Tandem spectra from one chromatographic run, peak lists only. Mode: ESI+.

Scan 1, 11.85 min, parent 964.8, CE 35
strong (>30%): 945.0 955.0
medium (5-30%): 960.4 852.5 561.1

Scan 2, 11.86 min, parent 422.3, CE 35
strong (>30%): 391.2

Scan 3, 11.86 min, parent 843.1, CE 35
strong (>30%): 834.3 277.7 769.4

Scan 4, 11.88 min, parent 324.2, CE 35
strong (>30%): 268.1

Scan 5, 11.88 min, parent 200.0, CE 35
strong (>30%): 158.8
weak (<5%): 181.9

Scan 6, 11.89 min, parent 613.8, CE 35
strong (>30%): 592.9

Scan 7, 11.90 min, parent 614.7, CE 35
strong (>30%): 577.8 346.2 411.9

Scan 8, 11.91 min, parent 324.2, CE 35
strong (>30%): 268.1

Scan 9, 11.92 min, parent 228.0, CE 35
strong (>30%): 186.9

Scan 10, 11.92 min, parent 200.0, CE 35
strong (>30%): 158.9

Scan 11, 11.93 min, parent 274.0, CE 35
strong (>30%): 232.8 256.1 210.2 244.0 257.1
medium (5-30%): 227.3 230.1 189.1 229.3 203.2 246.9 160.9 190.8 165.1 218.4

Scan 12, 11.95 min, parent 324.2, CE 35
strong (>30%): 268.2

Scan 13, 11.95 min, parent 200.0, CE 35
strong (>30%): 158.9
medium (5-30%): 182.1

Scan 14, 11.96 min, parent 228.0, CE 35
strong (>30%): 186.9

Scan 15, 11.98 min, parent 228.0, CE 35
strong (>30%): 187.0

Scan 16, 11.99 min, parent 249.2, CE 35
strong (>30%): 173.0 114.8
medium (5-30%): 159.0 203.0 175.0 116.9 230.9 220.7
weak (<5%): 226.8 208.0

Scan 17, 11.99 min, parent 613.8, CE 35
strong (>30%): 586.7 334.8 433.1 594.8 613.8
medium (5-30%): 568.4 576.1 596.1 487.0

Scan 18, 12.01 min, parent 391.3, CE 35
strong (>30%): 149.0 280.0 279.0 166.9 150.0 261.6 350.9
medium (5-30%): 375.2 167.8 332.6 200.8 369.3 364.7 361.4 260.2 346.3 310.7
weak (<5%): 347.1 274.4 373.9

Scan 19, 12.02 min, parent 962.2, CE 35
strong (>30%): 836.6 556.8 866.7 934.4

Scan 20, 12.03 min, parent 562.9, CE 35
strong (>30%): 540.7 521.7 524.4 448.2 503.0 504.2

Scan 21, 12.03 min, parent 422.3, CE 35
strong (>30%): 391.1
medium (5-30%): 380.9 411.1 327.3
weak (<5%): 396.8

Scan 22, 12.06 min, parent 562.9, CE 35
strong (>30%): 538.4 533.4 545.1 524.8 521.3
medium (5-30%): 511.5

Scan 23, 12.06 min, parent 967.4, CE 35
strong (>30%): 696.6

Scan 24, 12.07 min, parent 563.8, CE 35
strong (>30%): 305.3 150.2 438.9 411.4
medium (5-30%): 516.0 522.5

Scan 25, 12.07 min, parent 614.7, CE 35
strong (>30%): 501.8 573.7 369.5 566.7

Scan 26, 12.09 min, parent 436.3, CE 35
strong (>30%): 391.1
medium (5-30%): 414.5

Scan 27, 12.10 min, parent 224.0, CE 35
strong (>30%): 182.9 207.1
medium (5-30%): 206.1 178.1 201.0

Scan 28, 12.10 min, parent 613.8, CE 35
strong (>30%): 592.6 356.3 447.6 577.2
medium (5-30%): 510.5 519.3 576.0

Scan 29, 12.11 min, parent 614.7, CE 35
strong (>30%): 475.2 596.2
medium (5-30%): 509.5 560.8

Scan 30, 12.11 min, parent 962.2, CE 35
strong (>30%): 914.6 814.3

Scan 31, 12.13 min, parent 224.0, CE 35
strong (>30%): 182.9 207.1
medium (5-30%): 193.1 180.0 193.8 201.2 136.8 117.7 138.2 195.7 179.1

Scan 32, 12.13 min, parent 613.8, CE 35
strong (>30%): 585.0 522.3 490.7

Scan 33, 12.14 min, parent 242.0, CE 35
strong (>30%): 201.0
medium (5-30%): 136.1 224.2 196.2 57.9

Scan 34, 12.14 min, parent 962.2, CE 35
strong (>30%): 943.4 487.8
medium (5-30%): 677.1 294.3

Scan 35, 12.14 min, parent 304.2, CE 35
strong (>30%): 262.9 287.0 263.9 283.9 258.8
medium (5-30%): 280.8 286.2 285.5 258.0 292.4 281.8 268.2 254.9 274.6 295.2 245.7 165.0 198.9 273.4
weak (<5%): 176.7

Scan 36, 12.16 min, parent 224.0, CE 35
strong (>30%): 182.8
medium (5-30%): 207.0 208.2
weak (<5%): 177.8 196.0

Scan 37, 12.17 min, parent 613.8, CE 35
strong (>30%): 357.7 521.9
medium (5-30%): 579.0 581.9 491.0 254.2 291.8 613.8 410.3

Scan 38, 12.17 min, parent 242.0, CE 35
strong (>30%): 232.7 200.7 159.8
medium (5-30%): 139.2 99.1 223.5

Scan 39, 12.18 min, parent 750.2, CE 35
strong (>30%): 724.6 484.2

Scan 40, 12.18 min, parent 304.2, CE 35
strong (>30%): 262.9 287.1 263.9 286.4 280.7 258.9
medium (5-30%): 260.2 242.1 199.1 268.1 183.0 140.3 255.4 283.9

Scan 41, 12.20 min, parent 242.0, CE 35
strong (>30%): 200.9
medium (5-30%): 223.4
weak (<5%): 210.2

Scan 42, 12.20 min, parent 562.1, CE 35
strong (>30%): 544.1 347.5 155.1 512.6

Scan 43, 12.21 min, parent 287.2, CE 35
strong (>30%): 246.1 269.2 241.0 231.1 251.4 270.2
medium (5-30%): 247.1 175.1 265.9 183.3 263.8 224.8 123.1 224.0 243.3 125.0 201.7

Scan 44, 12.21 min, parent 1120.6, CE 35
strong (>30%): 990.0
medium (5-30%): 330.0 786.2 620.7

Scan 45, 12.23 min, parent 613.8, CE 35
strong (>30%): 590.5 567.2 499.4
medium (5-30%): 517.0

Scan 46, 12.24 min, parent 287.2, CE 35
strong (>30%): 269.0 225.1 227.1 228.1 246.0 175.1 124.8 259.1 198.9 222.7
medium (5-30%): 242.9 271.2 246.9 251.1 253.2 131.1 190.0 153.8 241.1 123.1 149.1 275.7 217.1 183.0 187.1 156.2 165.2

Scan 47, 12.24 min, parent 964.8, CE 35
strong (>30%): 851.0 965.0

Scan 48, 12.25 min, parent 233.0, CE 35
strong (>30%): 191.8
medium (5-30%): 209.8 217.9

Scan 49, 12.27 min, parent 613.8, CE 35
strong (>30%): 545.9 520.1 567.3 572.6 596.0 297.9 604.2
medium (5-30%): 613.8 191.5 282.9 485.9 565.5 287.1

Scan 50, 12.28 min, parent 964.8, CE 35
strong (>30%): 938.0 938.9 379.4
medium (5-30%): 909.2 599.9 899.4 579.4 926.6 928.4 433.3

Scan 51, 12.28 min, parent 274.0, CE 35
strong (>30%): 255.1 232.8 274.1 189.0 257.0
medium (5-30%): 131.2 250.9 199.9 228.2 242.0 169.9 217.2 184.2 218.1 238.9 253.4

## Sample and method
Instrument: LTQ-FT (Thermo Fisher Scientific)
This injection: a blank or control run
Data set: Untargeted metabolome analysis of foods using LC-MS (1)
